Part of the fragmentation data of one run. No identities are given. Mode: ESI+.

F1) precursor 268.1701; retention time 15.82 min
<pre>
1. 92.0524; 2
2. 127.0552; 8
3. 128.0580; 3
4. 141.0681; 4
5. 152.0604; 5
6. 154.0651; 27
7. 155.0717; 19
8. 156.0795; 13
9. 168.0810; 2
10. 170.0952; 33
11. 180.0801; 13
12. 194.0222; 2
13. 198.0905; 98
14. 268.1684; 100
</pre>

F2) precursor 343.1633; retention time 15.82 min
<pre>
1. 79.0583; 15
2. 95.0890; 14
3. 101.0263; 18
4. 152.0670; 13
5. 165.0702; 18
6. 171.0932; 18
7. 188.0726; 14
8. 194.0770; 15
9. 196.0924; 100
10. 205.0621; 62
11. 217.0557; 23
12. 221.0748; 16
13. 221.1126; 16
14. 222.0569; 47
15. 233.0572; 16
16. 237.0881; 32
17. 241.1363; 16
18. 250.0670; 33
19. 265.0874; 45
20. 292.0679; 18
21. 297.1122; 24
22. 325.1307; 38
</pre>

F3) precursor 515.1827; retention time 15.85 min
<pre>
1. 72.0832; 3
2. 86.0980; 5
3. 181.0492; 4
4. 255.0752; 4
5. 278.0596; 8
6. 290.0648; 4
7. 306.0403; 22
8. 322.1299; 4
9. 346.0684; 6
10. 349.0754; 25
11. 367.2034; 11
12. 378.0946; 47
13. 391.1891; 6
14. 400.1693; 7
15. 420.1423; 34
16. 420.1688; 5
17. 425.1511; 7
18. 435.1363; 5
19. 451.1081; 3
20. 469.0992; 5
21. 497.2796; 9
22. 515.1820; 100
</pre>

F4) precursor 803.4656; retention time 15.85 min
<pre>
1. 183.1469; 5
2. 211.1405; 5
3. 297.1575; 2
4. 310.2231; 3
5. 315.1689; 1
6. 351.2081; 2
7. 367.2343; 3
8. 383.2306; 1
9. 400.2594; 1
10. 408.2300; 2
11. 428.2652; 2
12. 436.2286; 2
13. 454.2812; 2
14. 507.2838; 4
15. 507.3039; 3
16. 525.3010; 11
17. 593.3320; 3
18. 610.3962; 2
19. 620.3879; 3
20. 638.3937; 14
21. 785.3307; 3
22. 803.4669; 100
</pre>

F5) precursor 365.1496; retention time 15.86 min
<pre>
1. 144.1018; 4
2. 181.1041; 8
3. 192.0171; 4
4. 192.0660; 10
5. 221.0980; 7
6. 221.1112; 16
7. 235.0869; 2
8. 247.0920; 2
9. 248.1279; 9
10. 275.1234; 10
11. 289.1349; 27
12. 295.1063; 5
13. 307.1074; 23
14. 308.1040; 3
15. 316.1209; 18
16. 319.1265; 5
17. 319.1467; 5
18. 319.1550; 12
19. 319.2173; 10
20. 347.1693; 75
21. 347.1995; 3
22. 365.1466; 100
</pre>

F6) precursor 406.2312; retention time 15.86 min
<pre>
1. 120.0784; 3
2. 134.0343; 1
3. 137.0564; 1
4. 138.0509; 2
5. 149.0595; 4
6. 153.0476; 1
7. 154.0797; 2
8. 196.0955; 9
9. 223.0654; 2
10. 244.1481; 1
11. 246.1589; 1
12. 251.1392; 2
13. 263.1676; 8
14. 267.0698; 2
15. 291.1602; 2
16. 293.1470; 8
17. 309.1793; 31
18. 311.0928; 3
19. 371.1176; 17
20. 371.2385; 2
21. 388.2192; 3
22. 406.2280; 100
</pre>

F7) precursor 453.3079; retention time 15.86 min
<pre>
1. 70.0671; 44
2. 86.1013; 6
3. 144.0953; 27
4. 144.1067; 21
5. 169.1348; 100
6. 197.1318; 62
7. 206.0962; 9
8. 257.1695; 10
9. 257.1852; 24
10. 265.1647; 5
11. 310.2012; 31
12. 310.2204; 31
13. 321.2174; 11
14. 325.1651; 32
15. 326.1000; 16
16. 326.1176; 27
17. 339.1721; 22
18. 435.1628; 6
</pre>

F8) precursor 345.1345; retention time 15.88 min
<pre>
1. 70.0695; 33
2. 143.0500; 34
3. 147.0429; 100
4. 153.0669; 35
5. 164.0687; 66
6. 165.0685; 37
7. 179.0702; 84
8. 181.0643; 46
9. 194.0780; 55
10. 209.0587; 41
11. 210.0693; 45
12. 223.0718; 34
13. 241.0652; 62
14. 243.0985; 35
15. 253.0849; 95
16. 269.0720; 56
17. 271.0979; 47
18. 273.1140; 38
19. 277.1218; 80
20. 284.1035; 67
21. 295.1008; 98
22. 328.0677; 52
</pre>

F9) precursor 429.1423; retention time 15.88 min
<pre>
1. 86.0977; 17
2. 116.0730; 27
3. 119.0153; 9
4. 144.1079; 12
5. 155.0558; 20
6. 167.0627; 17
7. 170.9951; 32
8. 183.0557; 47
9. 207.1003; 9
10. 211.0502; 100
11. 233.0851; 24
12. 239.0473; 31
13. 251.0874; 15
14. 251.1017; 44
15. 269.1839; 28
16. 293.1090; 17
17. 294.0902; 42
18. 312.0970; 53
19. 340.0990; 12
20. 383.1147; 10
21. 383.1416; 49
22. 383.1898; 29
</pre>

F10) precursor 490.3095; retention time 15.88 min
<pre>
1. 70.0680; 27
2. 71.0698; 3
3. 86.0957; 8
4. 199.1725; 8
5. 200.1814; 8
6. 204.0671; 3
7. 234.1023; 3
8. 263.1418; 83
9. 263.3022; 5
10. 264.1401; 100
11. 303.1069; 3
12. 315.0917; 3
13. 377.2131; 3
14. 454.1977; 2
15. 472.2497; 3
16. 473.1641; 3
</pre>

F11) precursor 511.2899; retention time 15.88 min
<pre>
1. 72.0840; 12
2. 86.0963; 13
3. 116.0647; 7
4. 138.0452; 11
5. 138.0566; 13
6. 152.1011; 8
7. 213.1251; 28
8. 255.1304; 10
9. 267.1656; 100
10. 279.1302; 5
11. 283.1612; 53
12. 285.1140; 42
13. 364.2150; 96
14. 364.2351; 42
15. 383.1472; 12
16. 436.1878; 7
17. 447.1884; 20
18. 465.2101; 54
19. 493.2704; 28
</pre>

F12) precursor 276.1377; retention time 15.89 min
<pre>
1. 79.0590; 9
2. 87.0449; 27
3. 92.0579; 9
4. 120.0832; 32
5. 148.9103; 59
6. 152.0655; 12
7. 154.0594; 36
8. 167.0682; 100
9. 181.0900; 39
10. 188.0757; 93
11. 193.0833; 61
12. 193.1071; 13
13. 194.0943; 40
14. 206.0993; 42
15. 208.0988; 28
16. 208.1137; 77
17. 218.0954; 21
18. 220.1035; 29
19. 232.1061; 44
20. 232.1233; 44
21. 246.1232; 23
</pre>

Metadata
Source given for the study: vinegar
Acquired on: Agilent 5977B,  TripleTOF5600
Run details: material: commercial vinegar
Title: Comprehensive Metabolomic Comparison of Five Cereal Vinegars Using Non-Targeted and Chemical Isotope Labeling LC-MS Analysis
